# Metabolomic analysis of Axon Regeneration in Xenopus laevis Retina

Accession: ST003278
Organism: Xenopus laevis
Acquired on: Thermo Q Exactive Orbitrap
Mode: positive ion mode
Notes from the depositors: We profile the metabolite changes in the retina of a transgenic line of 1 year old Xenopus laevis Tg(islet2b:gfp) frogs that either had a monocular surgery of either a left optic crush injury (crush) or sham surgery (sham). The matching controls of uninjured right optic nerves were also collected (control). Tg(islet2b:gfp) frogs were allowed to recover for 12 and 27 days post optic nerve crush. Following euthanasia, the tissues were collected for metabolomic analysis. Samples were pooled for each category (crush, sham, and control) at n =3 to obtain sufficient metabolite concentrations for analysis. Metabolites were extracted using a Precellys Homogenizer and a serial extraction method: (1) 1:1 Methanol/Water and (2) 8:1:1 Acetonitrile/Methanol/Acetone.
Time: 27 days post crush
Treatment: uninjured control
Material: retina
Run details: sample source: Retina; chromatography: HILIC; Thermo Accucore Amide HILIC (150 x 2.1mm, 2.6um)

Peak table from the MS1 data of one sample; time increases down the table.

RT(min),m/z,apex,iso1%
4.76,522.3539,1.6e6,27
4.76,496.3382,9.8e5,29
4.76,332.3301,6.1e5,25
4.76,256.2990,5.9e5,-
4.76,304.2989,4.4e5,20
4.76,542.3226,3.9e5,-
4.76,352.1813,3.3e5,-
4.76,298.3095,3.3e5,-
4.76,148.1135,2.3e5,-
4.76,412.2081,1.7e5,-
4.76,360.3612,1.5e5,-
4.76,576.4087,1.5e5,-
4.76,462.2237,1.4e5,-
4.76,422.1924,1.4e5,-
4.76,760.5829,1.4e5,41
4.76,542.2862,1.3e5,-
4.76,382.1613,1.2e5,-
4.78,105.1042,1.1e6,7
4.78,806.5668,1.4e5,56
4.78,502.2912,1.4e5,-
4.79,79.9902,6.6e5,-
4.79,116.1070,6.0e5,-
4.79,158.1536,2.4e5,-
4.79,103.0585,1.5e5,-
4.79,500.2756,1.5e5,-
4.79,243.1826,1.4e5,-
4.79,207.2062,1.3e5,-
4.83,75.1005,8.5e5,-
4.83,84.0578,4.7e5,-
4.84,83.0623,4.0e5,-
4.86,166.0859,7.1e5,-
4.88,97.0764,3.5e5,-
4.88,148.1136,1.2e5,-
4.98,256.2992,4.0e5,-
4.98,278.0665,2.9e5,16
4.98,146.1173,1.7e5,-
5.00,79.9901,1.5e6,-
5.00,179.1481,8.1e5,-
5.00,173.1281,2.5e5,-
5.00,81.9883,1.2e5,-
5.04,137.1185,7.3e5,-
5.04,166.0861,6.9e5,-
5.04,215.1251,2.4e5,-
5.04,168.1129,2.0e5,-
5.04,152.1180,1.8e5,-
5.04,141.1020,1.4e5,-
5.04,203.9952,1.3e5,-
5.05,232.1152,1.6e6,7
5.05,243.1830,4.2e5,-
5.05,245.1800,1.6e5,-
5.11,265.1111,8.2e5,12
5.11,122.9245,7.2e5,-
5.11,91.1136,5.4e5,-
5.11,182.0856,3.8e5,-
5.11,273.1665,3.5e5,-
5.11,196.1440,3.2e5,-
5.11,120.1019,3.2e5,-
5.11,256.2992,2.9e5,-
5.11,198.0595,2.6e5,-
5.11,112.8958,2.5e5,-
5.11,164.1278,2.4e5,-
5.11,207.2063,2.4e5,-
5.11,289.1405,2.0e5,-
5.11,345.2061,2.0e5,-
5.11,271.1299,1.9e5,-
5.11,176.1642,1.8e5,-
5.11,332.3303,1.8e5,-
5.11,121.9744,1.7e5,-
5.11,120.9662,1.6e5,-
5.11,204.9272,1.6e5,-
5.11,223.1119,1.4e5,-
5.11,227.0334,1.4e5,-
5.11,137.9481,1.4e5,-
5.11,85.0765,1.4e5,-
5.11,176.0655,1.4e5,-
5.11,219.1236,1.3e5,-
5.11,124.9226,1.3e5,-
5.11,274.8726,1.2e5,-
5.11,278.5682,1.1e5,-
5.12,146.9801,1.4e6,-
5.12,121.0162,1.2e6,5
5.12,106.9508,6.1e5,-
5.12,222.1694,4.5e5,-
5.12,86.0969,4.1e5,-
5.12,233.0781,3.2e5,-
5.12,190.9115,3.1e5,-
5.12,258.8988,2.1e5,-
5.12,160.0964,1.9e5,-
5.12,96.9221,1.9e5,-
5.12,361.1800,1.7e5,-
5.23,138.0659,9.5e5,-
5.23,279.0925,7.5e5,18
5.23,101.0712,3.0e5,-
5.23,96.0559,2.2e5,-
5.23,210.1694,1.4e5,-
5.23,77.0714,1.4e5,-
5.25,222.1694,6.2e5,-
5.25,95.0243,4.2e5,-
5.25,420.3307,1.6e5,-
5.25,98.0433,1.2e5,-
5.26,166.0857,1.5e5,-
5.28,232.1149,1.1e6,9
5.28,104.1089,5.3e5,-
5.28,106.9507,5.3e5,-
5.28,215.1249,5.0e5,11
5.28,174.9376,4.8e5,-
5.28,273.1664,4.5e5,-
5.28,150.0580,3.3e5,-
5.28,196.2055,3.2e5,-
5.28,105.1042,3.1e5,-
5.28,182.0856,3.1e5,-
5.28,115.1230,3.0e5,-
5.28,256.2991,2.9e5,17
5.28,196.1440,2.7e5,-
5.28,106.1114,2.3e5,-
5.28,147.9768,2.3e5,-
5.28,188.9532,2.3e5,-
5.28,144.1016,2.0e5,-
5.28,80.9935,1.9e5,-
5.28,278.0663,1.9e5,-
5.28,332.3301,1.6e5,-
5.28,304.2990,1.5e5,-
5.28,223.1119,1.5e5,-
5.28,568.3380,1.5e5,44
5.28,182.0808,1.5e5,-
5.28,134.1173,1.4e5,-
5.28,83.0563,1.3e5,-
5.28,104.1184,1.2e5,-
5.28,298.3096,1.2e5,-
5.30,135.0026,5.0e5,-
5.30,255.1559,4.3e5,15
5.30,84.0578,4.2e5,-
5.30,217.1041,4.1e5,-
5.30,114.1278,3.1e5,-
5.30,182.1900,2.8e5,-
5.30,173.0781,2.4e5,-
5.30,188.0889,1.8e5,-
5.30,313.1975,1.8e5,-
5.30,238.1278,1.7e5,-
5.30,103.9556,1.7e5,-
5.30,165.0130,1.6e5,-
5.30,185.9593,1.4e5,-
5.30,104.1042,1.3e5,-
5.30,186.9949,1.2e5,-
5.32,118.0862,1.3e6,6
5.32,176.0290,3.6e5,-
5.32,294.9381,3.6e5,-
5.32,308.9536,3.3e5,-
5.32,167.0481,2.5e5,-
5.32,376.9408,2.2e5,-
5.32,189.0300,2.0e5,-
5.32,362.9252,1.8e5,-
5.32,444.9281,1.6e5,-
5.32,310.9118,1.3e5,-
5.33,143.0482,1.3e6,-
5.33,172.9793,1.1e6,-
5.33,146.0185,9.9e5,-
5.33,240.9664,8.7e5,6
5.33,199.9901,7.9e5,-
5.33,126.0218,6.5e5,-
5.33,242.9248,5.9e5,-
5.33,148.0035,4.5e5,-
5.33,106.0395,4.0e5,-
5.33,173.0294,3.8e5,-
5.33,211.0118,3.4e5,-
5.33,169.9854,3.4e5,-
5.33,214.0057,3.0e5,-
5.33,146.0685,2.9e5,-
5.33,237.9726,2.6e5,-
5.33,121.9743,2.4e5,-
5.33,134.0809,1.8e5,-
5.33,270.9769,1.6e5,-
5.33,150.9974,1.6e5,-
5.33,140.0679,1.6e5,-
5.33,254.9820,1.5e5,-
5.33,305.9597,1.4e5,-
5.33,322.9693,1.4e5,-
5.33,75.0940,1.2e5,-
5.33,82.0268,1.2e5,-
5.35,122.0811,9.7e5,5
5.35,100.0871,3.9e5,-
5.35,71.0245,3.0e5,-
5.35,256.9403,2.1e5,-
5.35,167.1103,1.8e5,-
5.35,103.0868,1.4e5,-
5.35,192.1225,1.4e5,-
5.37,208.1174,4.5e5,13
5.37,69.0453,2.1e5,-
5.37,132.0806,2.0e5,-
5.37,168.1226,1.9e5,-
5.37,82.0656,1.8e5,-
5.37,114.0662,1.3e5,-
5.37,164.0914,1.2e5,-
5.39,102.0916,9.4e5,-
5.39,90.0917,8.0e5,-
5.39,88.0761,6.4e5,-
5.39,122.0963,3.7e5,10
5.39,76.0762,2.3e5,-
5.39,134.0809,2.2e5,-
5.39,133.0758,1.8e5,-
